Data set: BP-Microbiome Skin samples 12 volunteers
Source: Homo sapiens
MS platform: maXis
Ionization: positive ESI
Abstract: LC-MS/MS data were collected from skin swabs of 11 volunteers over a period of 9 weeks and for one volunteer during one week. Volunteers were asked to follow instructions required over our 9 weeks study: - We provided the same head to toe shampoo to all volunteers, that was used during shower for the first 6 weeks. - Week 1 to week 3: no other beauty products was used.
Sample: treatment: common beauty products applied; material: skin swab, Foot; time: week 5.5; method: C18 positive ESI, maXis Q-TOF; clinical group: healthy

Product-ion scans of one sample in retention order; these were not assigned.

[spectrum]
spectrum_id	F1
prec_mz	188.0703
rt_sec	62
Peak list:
188.068   100
169.935   33
165.998   33
162.014   33
158.932   26
146.063   39
144.084   37
142.062   23
141.064   42
115.033   31

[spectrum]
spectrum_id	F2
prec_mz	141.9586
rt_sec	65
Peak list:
139.983   88
97.032   59
88.039   31
88.026   100

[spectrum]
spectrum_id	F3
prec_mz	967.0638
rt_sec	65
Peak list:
922.141   24
922.006   100
703.954   28
679.072   25
654.138   42
543.151   23
484.924   23
249.064   27
227.080   31
175.990   40

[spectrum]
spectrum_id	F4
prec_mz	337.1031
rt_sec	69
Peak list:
301.075   84
271.178   100
247.107   81
223.113   70
203.010   85
202.065   78
177.981   78
127.085   88
101.063   79
100.118   72

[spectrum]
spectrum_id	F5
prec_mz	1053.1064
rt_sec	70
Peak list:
1023.978   35
1005.974   55
846.853   40
707.175   31
449.759   33
395.945   38
132.111   30
130.056   56
129.051   100
114.118   29

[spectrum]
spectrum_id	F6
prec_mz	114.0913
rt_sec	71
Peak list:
85.067   100

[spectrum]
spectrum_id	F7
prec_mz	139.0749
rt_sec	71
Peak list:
121.031   60
120.982   53
102.971   100
84.963   41

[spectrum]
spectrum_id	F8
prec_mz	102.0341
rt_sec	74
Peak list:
97.030   15
88.022   100
79.025   83

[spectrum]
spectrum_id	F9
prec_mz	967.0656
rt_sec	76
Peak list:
944.004   32
922.015   100
864.947   26
863.702   29
790.002   25
714.930   25
446.158   31
396.765   37
327.048   36
158.965   26

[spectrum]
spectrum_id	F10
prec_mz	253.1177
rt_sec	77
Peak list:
253.115   100
235.118   34
217.991   38
216.948   33
210.969   35
210.147   37
166.083   39
133.096   38
120.076   34
101.065   36

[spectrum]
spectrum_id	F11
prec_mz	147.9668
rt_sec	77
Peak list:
130.070   93
129.958   62
129.052   77
111.045   100
101.061   66

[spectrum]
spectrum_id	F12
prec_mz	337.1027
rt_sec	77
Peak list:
335.045   100
313.055   87
280.062   52
276.941   11
269.857   65
180.107   22
89.916   31

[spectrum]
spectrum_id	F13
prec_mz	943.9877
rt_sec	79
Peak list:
943.989   100
900.888   11
898.920   14
896.073   13
864.432   19
790.113   12
639.009   13
396.036   13
353.131   14
249.060   12

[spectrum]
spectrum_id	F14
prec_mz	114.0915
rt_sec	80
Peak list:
114.428   26
114.094   100
113.029   44

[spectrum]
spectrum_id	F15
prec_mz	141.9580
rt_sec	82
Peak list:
97.028   100
96.977   30

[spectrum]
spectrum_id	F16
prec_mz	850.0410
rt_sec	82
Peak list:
814.868   30
808.124   31
807.998   100
797.664   29
779.698   23
629.262   25
583.975   24
417.163   23
263.988   25
195.068   26

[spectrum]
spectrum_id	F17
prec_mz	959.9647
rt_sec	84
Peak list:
959.957   100
958.008   32
899.647   25
841.003   44
822.987   53
611.757   38
538.994   38
488.090   36
372.820   41
363.058   54

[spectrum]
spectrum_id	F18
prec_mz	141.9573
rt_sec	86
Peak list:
125.094   100
124.954   23
97.067   44

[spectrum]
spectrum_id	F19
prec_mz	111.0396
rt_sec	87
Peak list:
111.043   83
108.030   32
100.108   48
99.013   79
98.033   100
87.004   92

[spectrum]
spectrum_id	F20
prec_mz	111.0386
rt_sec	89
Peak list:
100.027   76
98.009   70
97.028   100
88.022   85

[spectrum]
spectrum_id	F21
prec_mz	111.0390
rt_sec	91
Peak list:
105.018   69
96.012   62
88.022   68
87.005   100
79.066   66
74.973   45

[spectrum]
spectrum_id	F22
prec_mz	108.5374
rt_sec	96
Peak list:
98.745   14
98.509   100
97.516   27
96.010   34

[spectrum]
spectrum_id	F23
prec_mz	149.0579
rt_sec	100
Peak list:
149.057   100
134.942   58
133.091   67
130.978   57
130.049   50

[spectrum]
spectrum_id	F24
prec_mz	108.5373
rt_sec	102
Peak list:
99.011   18
98.108   20
87.005   100
81.937   45

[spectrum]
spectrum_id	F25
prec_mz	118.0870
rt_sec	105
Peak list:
118.086   100
112.966   21

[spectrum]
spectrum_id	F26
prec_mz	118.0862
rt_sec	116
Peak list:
118.086   100
78.010   25

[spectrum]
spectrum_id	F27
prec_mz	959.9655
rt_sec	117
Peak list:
959.963   100
826.978   34
826.052   39
769.701   32
746.879   27
513.188   26
279.012   38
266.972   24
265.120   28
233.077   33

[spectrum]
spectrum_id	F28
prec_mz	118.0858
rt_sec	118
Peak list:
118.085   100
107.516   33

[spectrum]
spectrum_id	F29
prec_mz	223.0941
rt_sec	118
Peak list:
223.091   100
220.245   29
205.015   21
204.048   30
200.981   25
183.094   25
180.032   25
145.095   21
113.059   36
98.100   31

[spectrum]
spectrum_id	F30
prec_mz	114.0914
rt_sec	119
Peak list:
114.093   100
110.982   32
97.063   26

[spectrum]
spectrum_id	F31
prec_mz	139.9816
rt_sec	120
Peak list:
139.981   100
129.977   53
125.023   47
121.069   41
121.024   53
116.966   40
113.095   36
102.967   52
84.962   28

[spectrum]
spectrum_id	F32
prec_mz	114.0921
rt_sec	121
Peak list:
114.094   100
94.984   14
94.342   26

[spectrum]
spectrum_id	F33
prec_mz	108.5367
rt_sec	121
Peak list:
98.889   6
98.513   100
90.948   31

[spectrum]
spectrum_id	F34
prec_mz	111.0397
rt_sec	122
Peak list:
100.029   47
99.013   100
97.031   60
87.005   47
86.964   40

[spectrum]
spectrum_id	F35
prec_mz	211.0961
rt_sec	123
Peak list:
198.134   40
193.137   27
190.119   41
189.043   45
149.060   100
148.115   48
105.033   29
91.052   31
87.049   28
84.935   37

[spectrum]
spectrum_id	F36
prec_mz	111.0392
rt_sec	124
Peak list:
108.020   73
102.027   19
99.011   85
79.021   100

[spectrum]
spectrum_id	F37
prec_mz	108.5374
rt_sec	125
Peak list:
98.511   54
97.512   43
87.004   100

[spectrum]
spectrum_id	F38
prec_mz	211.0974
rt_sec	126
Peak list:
211.096   34
195.121   100
195.102   44
193.108   51
193.038   29
192.107   47
176.114   36
153.099   53
149.061   57
128.105   49

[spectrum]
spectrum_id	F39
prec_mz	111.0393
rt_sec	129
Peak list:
100.102   7
99.026   100
99.022   64
99.015   66
97.030   63
96.004   67
88.027   51
87.003   64
74.973   57

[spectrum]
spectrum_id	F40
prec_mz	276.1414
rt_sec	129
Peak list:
259.207   66
241.143   79
217.962   61
202.087   64
189.108   64
162.037   62
160.094   71
149.095   100
132.068   64
122.976   92

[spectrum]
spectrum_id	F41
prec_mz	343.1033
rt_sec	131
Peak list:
327.207   100
283.041   46
221.134   49
203.036   50
181.053   57
177.110   56
155.079   42
133.089   57
129.104   45
125.099   45

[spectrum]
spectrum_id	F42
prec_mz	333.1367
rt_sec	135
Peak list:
303.111   35
289.134   40
268.077   35
259.028   43
197.125   59
168.080   46
155.071   35
149.059   100
137.058   43
129.049   39

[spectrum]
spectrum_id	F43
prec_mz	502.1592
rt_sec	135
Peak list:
502.163   85
363.832   69
303.149   51
285.108   49
273.110   59
272.788   59
192.037   68
154.063   54
149.078   63
137.061   100

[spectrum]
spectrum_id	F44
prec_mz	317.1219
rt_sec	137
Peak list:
281.165   62
265.150   68
251.098   71
209.077   100
198.087   65
197.072   58
194.061   88
149.070   60
102.100   62
95.054   69

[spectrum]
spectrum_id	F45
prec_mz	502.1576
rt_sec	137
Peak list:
498.497   100
491.553   65
408.444   79
347.324   92
317.081   71
244.104   90
215.054   69
191.170   65
173.044   74
156.083   68

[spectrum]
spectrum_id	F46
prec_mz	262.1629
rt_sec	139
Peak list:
262.160   47
247.886   38
245.140   100
244.122   44
227.125   38
227.086   51
201.952   69
189.073   38
144.093   46
139.053   58

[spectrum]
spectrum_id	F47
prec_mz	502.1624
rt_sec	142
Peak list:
502.158   100
377.182   28
317.082   28
315.158   27
283.138   35
265.120   38
257.097   54
233.078   29
163.036   27
127.036   43

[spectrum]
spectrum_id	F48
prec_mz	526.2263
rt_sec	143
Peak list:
347.149   26
312.129   30
311.127   66
267.050   27
253.118   27
253.083   27
225.097   29
211.075   100
195.102   52
113.855   27

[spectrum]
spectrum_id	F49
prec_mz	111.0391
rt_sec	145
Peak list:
111.042   51
109.039   35
100.035   40
99.014   100
97.029   63
90.952   58
88.024   48
87.005   48
79.032   58
79.018   40

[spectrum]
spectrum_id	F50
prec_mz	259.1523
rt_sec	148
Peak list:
243.128   32
234.071   40
227.080   30
213.140   29
205.126   30
197.130   100
179.110   26
145.018   26
132.101   65
97.067   29

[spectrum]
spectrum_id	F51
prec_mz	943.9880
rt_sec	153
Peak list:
943.987   100
919.776   27
832.441   25
759.915   25
740.071   24
686.286   29
467.199   27
391.048   28
347.150   27
267.033   24

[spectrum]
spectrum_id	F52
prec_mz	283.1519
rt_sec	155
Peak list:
283.150   100
281.141   33
273.090   21
266.151   17
265.142   62
251.088   16
205.018   17
187.088   19
182.113   23
171.075   16

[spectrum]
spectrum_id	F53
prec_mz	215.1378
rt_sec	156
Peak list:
215.135   100
197.128   19
172.978   24
163.884   11
157.199   17
155.108   19
124.078   21
123.114   15
95.088   22

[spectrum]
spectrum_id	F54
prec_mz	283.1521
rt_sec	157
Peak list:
283.149   100
281.138   16
266.147   15
227.074   14
225.152   19
225.101   14
191.175   16
179.113   17
117.052   15
115.089   30

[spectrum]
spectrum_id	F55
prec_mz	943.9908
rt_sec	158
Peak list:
943.998   96
888.200   34
884.188   38
753.167   35
570.032   35
549.223   30
483.183   100
315.045   39
291.091   30
163.041   46

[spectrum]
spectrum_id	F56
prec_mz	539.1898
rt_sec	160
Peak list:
539.192   100
537.274   33
397.137   43
354.167   36
309.124   33
307.118   31
284.159   32
281.131   37
143.069   37
80.089   37

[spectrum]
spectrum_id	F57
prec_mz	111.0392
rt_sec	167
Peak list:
107.516   9
99.015   100
98.516   57
96.519   45

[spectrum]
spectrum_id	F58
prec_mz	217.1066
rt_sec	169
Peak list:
217.104   100
189.088   20
183.096   21
174.076   20
173.076   48
155.071   16
120.067   17
111.139   17
111.044   25
89.060   16

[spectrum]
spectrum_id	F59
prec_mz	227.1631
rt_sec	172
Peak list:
209.155   100
184.074   45
183.137   37
169.125   36
157.098   49
151.116   51
149.062   52
125.096   46
123.082   51
105.034   49

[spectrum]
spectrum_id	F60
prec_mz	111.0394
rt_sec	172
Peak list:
111.039   38
100.047   22
99.013   100
97.028   44
88.029   65
87.003   43

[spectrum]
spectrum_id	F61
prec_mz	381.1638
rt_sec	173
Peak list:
381.162   100
363.157   35
346.180   28
346.152   24
282.179   26
191.107   26
191.068   23
190.162   37
167.066   24
133.087   26

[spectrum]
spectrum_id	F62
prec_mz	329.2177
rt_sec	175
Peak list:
329.221   62
311.130   100
271.087   46
230.931   48
175.044   50
169.122   47
158.096   50
149.062   91
137.060   52
112.086   50

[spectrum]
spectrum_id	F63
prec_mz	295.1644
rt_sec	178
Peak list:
295.168   100
279.165   15
225.152   18
221.111   17
139.115   20
139.051   29
110.850   15
99.079   15
85.027   15
83.049   19

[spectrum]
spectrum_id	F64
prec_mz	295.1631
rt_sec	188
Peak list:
295.163   100
275.101   36
253.083   41
179.113   34
139.067   37
139.050   60
137.058   39
135.119   36
121.041   36
103.070   34

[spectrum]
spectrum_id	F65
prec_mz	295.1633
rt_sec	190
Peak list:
295.165   100
277.152   27
247.085   17
175.100   23
148.115   14
139.051   34
129.052   18
119.083   16
117.067   14
93.074   16

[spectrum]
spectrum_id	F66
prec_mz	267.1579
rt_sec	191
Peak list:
267.155   58
251.189   41
249.064   41
223.084   44
210.124   29
209.115   100
200.055   30
199.041   35
165.131   31
116.966   44

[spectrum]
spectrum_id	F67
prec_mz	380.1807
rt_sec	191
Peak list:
363.346   25
269.048   24
248.138   100
215.101   25
211.105   24
204.133   28
199.117   24
189.130   23
133.089   39
109.064   26

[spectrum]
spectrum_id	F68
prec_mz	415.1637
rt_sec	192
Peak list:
415.159   100
263.086   46
245.069   86
229.251   37
227.185   37
227.064   92
217.085   34
151.074   35
144.086   42
76.987   37

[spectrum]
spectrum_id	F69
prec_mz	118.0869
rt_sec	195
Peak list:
118.086   100
108.388   21

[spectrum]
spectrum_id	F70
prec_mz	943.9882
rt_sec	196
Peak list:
943.993   100
938.683   46
862.114   39
849.303   39
639.688   54
451.486   46
365.187   46
342.889   47
237.113   49
207.149   42

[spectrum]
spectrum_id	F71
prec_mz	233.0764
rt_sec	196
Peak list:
233.080   100
217.150   26
217.103   33
216.152   24
215.063   37
199.149   37
162.977   32
161.092   35
146.995   42
146.048   43

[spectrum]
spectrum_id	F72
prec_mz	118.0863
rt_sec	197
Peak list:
118.086   100
113.967   24

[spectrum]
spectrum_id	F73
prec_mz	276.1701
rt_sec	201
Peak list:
276.170   33
264.018   19
260.156   16
243.155   15
232.180   100
228.977   17
162.099   21
151.112   20
95.068   16
95.063   24

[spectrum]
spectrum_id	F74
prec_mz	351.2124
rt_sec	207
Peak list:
351.210   100
337.218   21
335.193   19
333.294   19
333.199   31
189.117   20
167.102   20
137.056   20
111.051   18
105.069   18

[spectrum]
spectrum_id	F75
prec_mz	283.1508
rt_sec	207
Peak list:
283.148   100
265.144   37
229.070   35
223.134   32
220.030   27
197.008   29
174.057   42
160.976   40
109.024   49
106.080   42

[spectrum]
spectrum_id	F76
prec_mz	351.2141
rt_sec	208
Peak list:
351.212   100
349.175   50
333.236   41
327.189   54
297.175   40
267.154   39
255.187   39
249.186   44
163.109   37
117.108   38

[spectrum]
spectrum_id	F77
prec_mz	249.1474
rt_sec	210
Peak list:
249.144   100
239.113   50
223.081   36
145.102   33
109.101   55

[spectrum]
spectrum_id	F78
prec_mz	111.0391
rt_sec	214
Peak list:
111.043   76
99.017   97
93.045   100

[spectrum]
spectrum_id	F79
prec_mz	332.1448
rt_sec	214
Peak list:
316.175   40
313.108   69
272.161   42
271.011   40
266.913   40
182.070   48
149.058   100
137.093   43
95.087   46
91.056   39

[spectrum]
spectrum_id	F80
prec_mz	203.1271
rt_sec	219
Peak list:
188.087   100
187.135   64
185.019   57
181.079   97
169.104   61
164.009   93
163.018   91
163.000   56
162.004   77
142.096   84

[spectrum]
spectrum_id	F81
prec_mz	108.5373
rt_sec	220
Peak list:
99.655   15
98.514   100
98.011   55
97.513   49
92.907   49
77.027   75

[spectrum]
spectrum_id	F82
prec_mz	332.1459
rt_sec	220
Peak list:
302.125   34
298.168   37
295.192   39
274.999   47
269.107   38
157.993   45
149.059   100
124.120   32
105.031   47
97.989   40

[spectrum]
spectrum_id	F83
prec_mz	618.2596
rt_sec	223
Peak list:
618.259   100
592.181   51
573.869   36
550.865   46
493.119   44
481.128   39
427.101   37
317.088   38
217.164   51
198.064   38

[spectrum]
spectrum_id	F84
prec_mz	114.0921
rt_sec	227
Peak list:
114.091   100
114.065   33

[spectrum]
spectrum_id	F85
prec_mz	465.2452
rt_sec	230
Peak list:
465.243   100
448.399   46
447.294   47
447.225   81
317.063   46
195.073   46
189.119   48
139.051   53
138.063   48
111.081   59

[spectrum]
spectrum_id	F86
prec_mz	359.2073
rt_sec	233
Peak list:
289.181   51
275.161   55
257.093   59
256.071   73
241.032   51
201.162   58
175.110   50
163.076   100
153.090   52
127.074   53

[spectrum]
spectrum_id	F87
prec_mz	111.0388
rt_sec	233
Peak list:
111.041   40
106.037   46
101.103   38
100.034   58
99.012   44
97.030   41
96.010   100
88.024   46
87.005   46
79.016   35

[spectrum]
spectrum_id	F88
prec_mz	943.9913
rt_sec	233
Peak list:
943.995   100
915.308   49
863.725   50
833.807   58
669.254   55
511.191   50
358.001   61
299.082   60
219.076   50
157.100   49

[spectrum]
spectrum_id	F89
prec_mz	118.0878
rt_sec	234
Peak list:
118.087   100
118.033   27

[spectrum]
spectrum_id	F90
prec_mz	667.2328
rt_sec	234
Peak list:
667.238   100
616.349   24
596.101   31
437.184   27
433.211   25
399.041   25
290.162   26
263.072   24
209.077   25
123.084   33

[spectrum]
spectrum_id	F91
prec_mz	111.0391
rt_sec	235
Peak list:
108.020   95
93.051   77
91.026   100
90.887   25
86.999   84
82.052   40

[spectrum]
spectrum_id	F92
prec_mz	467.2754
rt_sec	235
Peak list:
467.270   100
465.258   32
449.266   43
442.261   31
431.223   41
430.237   32
363.877   34
328.081   34
237.070   32
171.106   32

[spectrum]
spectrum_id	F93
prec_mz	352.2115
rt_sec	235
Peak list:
352.217   86
333.207   71
313.055   62
264.199   86
207.101   70
139.114   84
123.081   69
105.071   84
101.063   89
87.046   100

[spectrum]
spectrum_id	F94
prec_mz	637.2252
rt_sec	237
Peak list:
637.221   100
621.379   28
550.058   28
490.258   35
477.142   31
386.157   28
349.205   36
342.131   28
238.170   33
110.071   29

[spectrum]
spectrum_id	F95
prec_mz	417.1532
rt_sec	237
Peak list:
415.209   47
357.241   53
304.115   49
265.098   55
247.126   100
213.109   64
190.099   49
148.048   46
143.107   56
99.083   53

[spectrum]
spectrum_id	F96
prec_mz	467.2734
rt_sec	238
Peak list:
467.274   100
449.254   28
431.219   25
423.138   23
231.129   23
191.085   22
121.046   23
107.049   22
105.031   24
94.074   23

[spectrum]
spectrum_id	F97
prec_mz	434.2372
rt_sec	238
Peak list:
399.200   100
382.156   56
196.097   56
177.115   63
176.122   58
169.138   61
147.077   56
135.110   58
133.102   67
129.982   52

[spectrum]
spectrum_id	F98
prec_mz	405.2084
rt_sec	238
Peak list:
388.187   45
387.197   43
300.052   54
245.140   45
213.107   43
199.098   43
175.102   60
157.086   100
143.067   42
126.101   49

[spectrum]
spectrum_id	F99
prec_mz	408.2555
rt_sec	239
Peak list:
406.750   54
355.213   71
267.128   50
231.122   98
217.141   100
207.072   51
171.098   97
161.115   54
129.090   49
125.097   89

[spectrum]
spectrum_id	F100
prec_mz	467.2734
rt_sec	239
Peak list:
467.276   100
449.239   35
447.251   19
431.242   20
372.084   23
199.106   22
173.101   25
157.125   22
139.049   60
93.074   24
